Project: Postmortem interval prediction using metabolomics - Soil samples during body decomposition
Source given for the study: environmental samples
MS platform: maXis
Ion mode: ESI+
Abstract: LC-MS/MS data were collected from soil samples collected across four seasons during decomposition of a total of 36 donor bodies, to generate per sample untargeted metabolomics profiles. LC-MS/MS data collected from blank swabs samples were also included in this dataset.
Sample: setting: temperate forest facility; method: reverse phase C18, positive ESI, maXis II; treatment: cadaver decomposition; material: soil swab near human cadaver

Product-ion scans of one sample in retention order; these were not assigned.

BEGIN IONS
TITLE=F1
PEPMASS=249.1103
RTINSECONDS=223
150.145 14
195.105 72
205.081 51
205.124 72
213.086 100
213.148 38
215.079 86
221.105 42
225.107 58
238.047 80
245.066 41
END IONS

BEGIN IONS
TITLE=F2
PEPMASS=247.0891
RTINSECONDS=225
105.027 23
165.105 16
167.089 10
169.083 14
171.042 9
185.210 9
203.141 15
204.088 9
205.018 11
229.144 14
231.071 14
247.092 100
END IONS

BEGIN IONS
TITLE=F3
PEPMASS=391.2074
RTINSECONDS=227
137.040 13
147.076 12
149.064 11
163.072 15
214.117 12
216.115 12
221.070 13
231.149 10
233.051 10
244.142 10
245.133 13
251.128 21
311.116 12
319.158 10
331.117 12
343.137 10
389.205 19
391.213 100
END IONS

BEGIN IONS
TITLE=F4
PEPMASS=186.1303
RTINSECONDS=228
109.067 14
141.084 10
145.912 18
155.145 17
163.089 15
163.112 32
163.966 10
167.107 18
181.119 31
183.116 8
186.130 100
END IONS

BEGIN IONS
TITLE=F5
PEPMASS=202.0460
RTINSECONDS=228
114.094 8
131.089 9
145.052 4
160.982 8
175.076 9
186.993 9
192.077 9
202.049 100
END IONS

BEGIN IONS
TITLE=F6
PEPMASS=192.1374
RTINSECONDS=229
105.069 28
121.051 13
122.099 23
123.107 12
152.022 18
175.025 18
189.087 19
192.134 100
END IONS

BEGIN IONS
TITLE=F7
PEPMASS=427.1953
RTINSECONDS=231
91.060 9
125.083 12
163.069 9
179.105 10
183.098 10
197.108 9
213.103 9
223.127 9
225.106 20
268.190 9
270.160 10
283.157 9
289.179 14
351.207 12
373.087 11
425.193 28
425.238 40
427.196 100
END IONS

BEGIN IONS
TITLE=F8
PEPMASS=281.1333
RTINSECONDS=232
97.090 74
99.076 55
107.085 55
120.053 57
143.106 51
147.042 61
162.134 49
165.141 72
175.103 49
177.076 51
181.153 61
205.094 100
207.103 55
218.121 79
263.060 46
264.170 47
273.129 55
277.092 65
END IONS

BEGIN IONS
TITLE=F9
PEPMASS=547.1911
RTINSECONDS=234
233.079 23
335.135 4
337.104 100
338.051 4
338.106 17
545.299 4
END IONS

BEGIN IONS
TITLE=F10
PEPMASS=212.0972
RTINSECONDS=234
93.937 3
95.028 5
105.017 15
105.034 74
106.868 6
133.079 10
135.079 9
149.016 6
149.060 100
149.094 7
150.043 7
150.068 17
155.058 7
193.114 7
END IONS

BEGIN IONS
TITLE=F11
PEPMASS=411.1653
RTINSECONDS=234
129.088 11
177.125 8
181.046 9
187.051 8
245.122 8
267.153 8
291.108 24
330.179 8
351.131 13
351.154 12
355.188 10
373.206 10
375.229 9
391.207 9
393.241 8
409.161 9
409.230 21
411.161 100
END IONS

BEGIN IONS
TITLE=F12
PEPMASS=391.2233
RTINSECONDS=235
175.095 10
208.082 9
213.114 15
217.152 13
227.134 21
231.102 10
231.126 11
245.134 34
247.050 9
277.135 11
355.213 32
373.226 100
374.228 28
375.180 25
375.216 15
389.193 23
389.250 10
389.309 12
END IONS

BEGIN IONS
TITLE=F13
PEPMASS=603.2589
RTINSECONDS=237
261.109 12
262.107 4
337.098 3
363.154 4
363.194 4
365.004 5
365.043 4
365.132 100
365.189 4
366.135 22
366.178 3
367.174 5
END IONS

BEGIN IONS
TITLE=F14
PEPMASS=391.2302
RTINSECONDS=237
97.112 36
177.105 49
185.105 44
203.099 49
209.116 61
217.117 37
226.036 40
233.083 41
245.121 58
245.141 100
277.136 39
295.116 40
373.186 62
373.229 80
374.188 42
374.219 76
389.166 66
389.194 56
END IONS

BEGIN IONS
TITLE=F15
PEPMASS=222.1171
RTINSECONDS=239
91.048 90
121.103 88
123.023 76
187.135 73
213.039 97
215.031 100
END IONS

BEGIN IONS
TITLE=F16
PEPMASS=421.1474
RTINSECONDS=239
105.036 5
119.087 5
127.113 9
163.081 6
180.994 9
229.143 8
261.110 9
263.091 5
305.101 4
341.116 6
351.143 5
367.199 5
383.161 5
385.191 6
403.284 5
419.214 11
419.250 18
421.145 100
END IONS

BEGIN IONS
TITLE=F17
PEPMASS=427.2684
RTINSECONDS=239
117.090 5
149.017 6
170.133 6
192.083 6
235.126 6
245.104 6
247.076 5
261.118 6
263.129 7
358.185 5
373.128 6
389.021 5
407.235 6
425.100 7
425.201 7
425.256 9
425.283 6
427.267 100
END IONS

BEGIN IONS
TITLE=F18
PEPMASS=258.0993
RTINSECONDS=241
105.036 48
106.038 12
110.077 9
163.076 100
164.048 14
164.080 47
179.005 19
191.056 16
195.181 10
197.013 32
211.033 10
215.028 31
237.006 9
240.061 9
240.090 10
240.134 22
241.087 11
258.098 55
END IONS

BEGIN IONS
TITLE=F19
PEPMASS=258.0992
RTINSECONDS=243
97.101 19
105.035 58
107.082 31
141.092 22
142.102 20
163.074 100
163.127 24
164.075 36
169.160 24
173.049 23
178.998 32
187.148 20
191.058 46
197.010 59
215.037 19
222.190 23
239.165 29
241.178 45
END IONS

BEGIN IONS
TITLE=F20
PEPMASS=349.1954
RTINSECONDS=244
99.042 4
111.085 6
123.076 5
143.104 5
163.075 4
189.084 4
211.099 5
231.104 5
245.049 5
249.061 4
249.098 4
293.209 7
307.130 5
333.196 5
333.302 5
347.150 7
347.225 5
349.200 100
END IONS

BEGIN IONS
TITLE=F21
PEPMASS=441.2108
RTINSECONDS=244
125.096 42
137.076 50
139.023 52
167.082 51
172.139 52
197.076 45
199.002 46
205.120 52
233.075 54
252.147 43
261.071 96
261.107 100
279.008 60
369.198 58
384.187 53
403.246 67
439.189 74
439.237 43
END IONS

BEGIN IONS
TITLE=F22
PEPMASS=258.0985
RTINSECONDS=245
105.032 100
117.091 49
118.097 28
125.099 29
160.990 62
163.073 44
164.053 31
164.073 41
165.084 21
179.000 37
191.052 37
197.011 93
215.016 87
239.129 39
240.128 59
241.146 30
241.187 22
258.100 28
END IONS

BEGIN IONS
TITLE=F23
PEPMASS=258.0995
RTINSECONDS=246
105.028 26
117.094 32
118.068 24
135.079 14
160.968 22
160.989 44
163.076 100
179.004 33
191.057 25
197.005 46
209.070 16
215.020 79
233.035 15
239.124 23
239.161 16
240.135 63
240.191 18
258.101 42
END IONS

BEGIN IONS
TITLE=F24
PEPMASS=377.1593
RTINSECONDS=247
136.059 12
149.055 14
160.991 52
173.120 24
179.000 26
191.060 17
195.138 12
197.008 19
207.118 12
215.008 34
258.100 100
277.077 18
277.999 13
289.122 12
295.089 26
313.096 41
360.195 12
375.173 17
END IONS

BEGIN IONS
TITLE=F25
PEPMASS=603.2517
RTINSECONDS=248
261.105 28
262.115 6
365.134 100
366.134 16
367.142 6
367.206 4
387.207 4
END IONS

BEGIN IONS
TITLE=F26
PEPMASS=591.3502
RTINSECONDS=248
261.108 100
262.110 12
337.113 4
353.154 4
353.227 87
354.234 15
355.242 3
END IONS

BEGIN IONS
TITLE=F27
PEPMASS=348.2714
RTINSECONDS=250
125.094 30
159.111 24
167.110 20
173.095 29
173.115 34
179.145 23
189.114 33
195.137 27
201.129 20
213.092 24
213.146 100
233.077 34
269.103 24
277.213 45
278.211 19
293.207 28
295.220 67
296.168 19
END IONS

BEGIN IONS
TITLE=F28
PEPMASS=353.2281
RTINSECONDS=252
81.019 2
109.064 2
111.082 2
121.059 2
148.068 2
156.047 2
181.077 2
199.152 2
209.114 2
222.115 2
241.108 2
250.095 2
279.155 3
289.161 2
334.261 3
351.103 2
351.213 17
353.229 100
END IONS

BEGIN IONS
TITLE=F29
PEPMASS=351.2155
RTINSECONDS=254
97.067 8
121.055 11
131.080 6
151.115 10
171.106 7
179.112 7
197.084 7
205.118 6
213.146 8
240.156 7
272.226 8
315.222 7
333.193 7
334.281 7
335.231 8
349.175 14
349.200 15
351.213 100
END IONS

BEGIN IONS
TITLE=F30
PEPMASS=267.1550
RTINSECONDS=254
153.086 7
163.075 6
167.052 7
175.149 7
179.069 5
182.131 11
183.071 8
189.095 8
191.111 8
227.050 6
231.142 6
243.044 6
250.136 8
250.157 6
251.155 12
251.195 22
265.136 6
267.154 100
END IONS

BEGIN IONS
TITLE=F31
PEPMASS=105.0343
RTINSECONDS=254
105.033 100
105.066 16
105.140 4
END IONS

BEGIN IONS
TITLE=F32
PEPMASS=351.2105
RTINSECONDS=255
89.058 12
105.033 11
137.094 9
155.106 10
169.101 10
169.164 10
206.160 11
217.075 10
233.119 9
267.113 9
293.112 9
301.090 12
332.185 9
333.180 15
334.294 13
349.171 34
349.207 38
351.211 100
END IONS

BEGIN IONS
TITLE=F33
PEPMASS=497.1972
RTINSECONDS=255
110.073 4
163.116 6
175.112 10
185.044 4
259.035 5
259.091 100
260.094 17
261.106 76
262.114 14
317.130 12
337.105 10
377.136 6
377.161 6
437.121 4
437.186 22
438.177 10
495.225 8
497.199 55
END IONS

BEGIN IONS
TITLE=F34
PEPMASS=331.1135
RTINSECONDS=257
77.021 8
105.072 7
121.102 9
149.056 100
150.065 7
174.103 8
177.082 39
181.106 8
244.110 7
275.193 9
277.182 7
279.224 9
293.205 22
297.239 10
301.112 9
312.216 7
329.238 11
331.116 88
END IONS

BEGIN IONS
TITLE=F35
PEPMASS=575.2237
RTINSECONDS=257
181.087 3
233.080 7
245.131 3
252.166 3
259.095 31
260.094 4
261.104 58
262.113 7
301.122 4
336.997 5
337.099 100
338.104 32
339.173 4
365.065 4
365.135 33
366.103 4
366.145 6
369.192 4
END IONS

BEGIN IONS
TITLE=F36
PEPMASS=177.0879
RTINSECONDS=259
133.102 5
177.087 100
END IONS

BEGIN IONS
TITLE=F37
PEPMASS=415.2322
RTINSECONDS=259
97.109 8
107.079 8
125.087 8
130.122 18
175.118 7
189.108 17
227.118 23
228.125 5
261.100 9
295.139 5
302.226 16
303.206 8
311.226 7
397.195 6
398.241 5
399.245 5
413.257 7
415.229 100
END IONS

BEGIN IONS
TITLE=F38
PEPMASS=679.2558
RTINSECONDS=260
337.100 51
338.105 8
351.221 3
365.134 100
366.136 24
471.175 4
677.354 5
END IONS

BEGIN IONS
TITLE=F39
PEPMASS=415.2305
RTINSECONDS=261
97.101 11
98.103 7
107.081 9
109.055 6
125.097 8
171.100 9
172.101 6
189.109 18
193.123 7
227.127 23
228.119 6
230.209 6
259.091 6
261.113 7
302.232 6
398.236 8
413.225 6
415.231 100
END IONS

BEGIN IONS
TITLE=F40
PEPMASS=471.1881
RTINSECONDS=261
186.049 9
233.079 22
241.069 9
241.111 10
245.120 9
251.051 10
259.092 12
261.065 9
261.109 100
262.114 21
287.124 11
301.102 10
337.084 10
337.111 11
468.241 10
468.658 9
469.191 13
469.223 17
END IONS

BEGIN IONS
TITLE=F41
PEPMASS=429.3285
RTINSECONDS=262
102.058 8
121.104 7
130.052 11
143.104 7
148.061 29
149.067 7
155.112 7
156.110 9
163.077 7
181.161 7
205.085 7
221.154 8
238.995 7
339.200 9
367.162 9
427.111 7
427.263 13
429.328 100
END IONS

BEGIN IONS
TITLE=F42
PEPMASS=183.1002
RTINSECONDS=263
79.052 8
85.100 5
140.947 10
156.137 17
165.098 19
183.097 100
END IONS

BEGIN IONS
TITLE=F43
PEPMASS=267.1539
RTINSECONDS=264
106.023 12
109.100 11
111.037 16
151.076 10
169.020 17
175.101 10
182.102 16
197.015 11
199.043 16
210.088 8
221.137 9
249.191 10
250.206 11
251.113 10
251.202 14
258.303 11
263.050 13
267.151 100
END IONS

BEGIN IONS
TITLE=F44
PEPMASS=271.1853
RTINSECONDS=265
117.090 9
149.026 5
157.090 6
181.051 9
197.154 2
198.149 8
211.168 6
215.022 2
230.104 9
252.187 7
254.183 3
254.215 8
255.124 5
267.055 5
271.184 100
END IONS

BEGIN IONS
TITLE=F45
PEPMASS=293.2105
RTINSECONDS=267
145.107 22
149.058 15
159.139 15
161.004 15
163.115 18
177.134 17
179.106 16
193.125 20
205.128 14
215.018 19
246.195 16
259.202 15
275.199 37
276.214 18
277.213 27
291.172 21
291.201 16
293.207 100
END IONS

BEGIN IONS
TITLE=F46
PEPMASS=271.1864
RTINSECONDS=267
99.043 8
107.088 17
109.104 13
143.113 21
153.090 16
191.152 10
209.086 14
212.191 22
217.198 9
229.204 26
235.076 13
235.129 12
240.131 19
241.054 14
252.158 13
255.228 10
267.094 10
271.184 100
END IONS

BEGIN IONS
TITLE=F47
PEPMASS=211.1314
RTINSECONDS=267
81.012 12
91.058 27
93.059 10
99.073 12
105.033 67
105.069 14
106.036 14
127.069 12
135.109 13
149.017 11
149.063 91
157.060 13
167.109 34
177.086 9
193.062 10
193.123 21
195.131 22
211.130 100
END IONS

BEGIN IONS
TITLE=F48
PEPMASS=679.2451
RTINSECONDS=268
337.102 67
338.105 11
351.215 16
353.186 3
353.225 7
365.133 100
366.138 19
367.087 4
367.121 10
END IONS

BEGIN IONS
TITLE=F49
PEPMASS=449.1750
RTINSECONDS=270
171.105 4
189.102 4
215.140 3
227.130 8
241.132 3
241.147 3
245.143 5
259.099 4
259.135 6
261.111 3
276.188 4
333.096 17
351.145 3
429.248 10
430.251 5
431.234 3
447.225 8
449.179 100
END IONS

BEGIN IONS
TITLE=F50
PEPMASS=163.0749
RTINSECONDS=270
105.037 28
163.075 100
END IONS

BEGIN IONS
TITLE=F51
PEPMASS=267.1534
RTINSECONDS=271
95.081 14
125.126 11
151.061 9
151.154 8
157.019 13
160.982 8
169.082 14
183.099 22
187.149 11
207.129 10
209.094 9
249.154 17
250.121 9
251.128 10
251.209 11
265.133 14
265.231 9
267.156 100
END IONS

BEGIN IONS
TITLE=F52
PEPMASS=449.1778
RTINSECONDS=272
105.028 6
149.056 4
164.076 5
220.121 4
229.041 9
233.073 4
245.128 7
250.151 4
261.109 7
262.074 5
291.155 6
307.151 5
349.166 5
429.254 11
447.166 4
447.234 16
447.328 5
449.178 100
END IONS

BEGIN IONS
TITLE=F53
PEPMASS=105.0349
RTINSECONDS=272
95.048 16
105.033 100
END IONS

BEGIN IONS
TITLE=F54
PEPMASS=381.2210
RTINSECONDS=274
99.042 76
121.058 51
130.046 41
136.123 47
139.113 51
153.056 61
169.081 52
170.059 47
181.118 40
196.173 61
209.113 53
234.089 41
311.248 61
350.111 53
363.216 42
379.177 75
379.220 46
379.248 100
END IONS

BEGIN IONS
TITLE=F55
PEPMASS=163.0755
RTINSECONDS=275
91.052 15
105.033 37
106.034 10
163.072 100
END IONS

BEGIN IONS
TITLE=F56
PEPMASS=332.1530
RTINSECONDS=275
105.035 4
121.027 21
149.059 66
150.061 7
164.991 3
165.055 100
166.057 12
277.210 5
END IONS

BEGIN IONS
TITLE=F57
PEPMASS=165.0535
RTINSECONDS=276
95.066 7
121.020 10
124.091 7
155.100 11
165.057 100
END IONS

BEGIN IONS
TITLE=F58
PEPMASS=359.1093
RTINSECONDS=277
105.032 21
137.099 17
149.025 18
149.059 63
150.062 18
163.055 34
163.076 100
173.096 14
193.048 57
194.058 19
209.111 13
213.114 12
228.169 12
233.079 14
323.214 14
340.281 14
350.147 12
357.271 16
END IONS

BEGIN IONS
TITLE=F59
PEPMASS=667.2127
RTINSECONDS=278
253.112 5
335.188 6
335.227 5
337.102 56
338.093 7
338.115 6
339.125 5
349.153 5
349.194 7
351.184 7
351.215 18
352.197 8
353.029 6
353.098 100
353.226 12
354.100 11
355.043 4
365.147 6
END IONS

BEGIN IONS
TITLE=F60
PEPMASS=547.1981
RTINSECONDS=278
99.049 4
137.102 3
150.062 4
187.115 4
227.131 5
233.075 29
234.089 5
261.095 5
309.146 6
337.024 4
337.103 100
338.108 31
344.238 3
415.238 8
431.261 4
459.189 4
485.308 4
545.268 7
END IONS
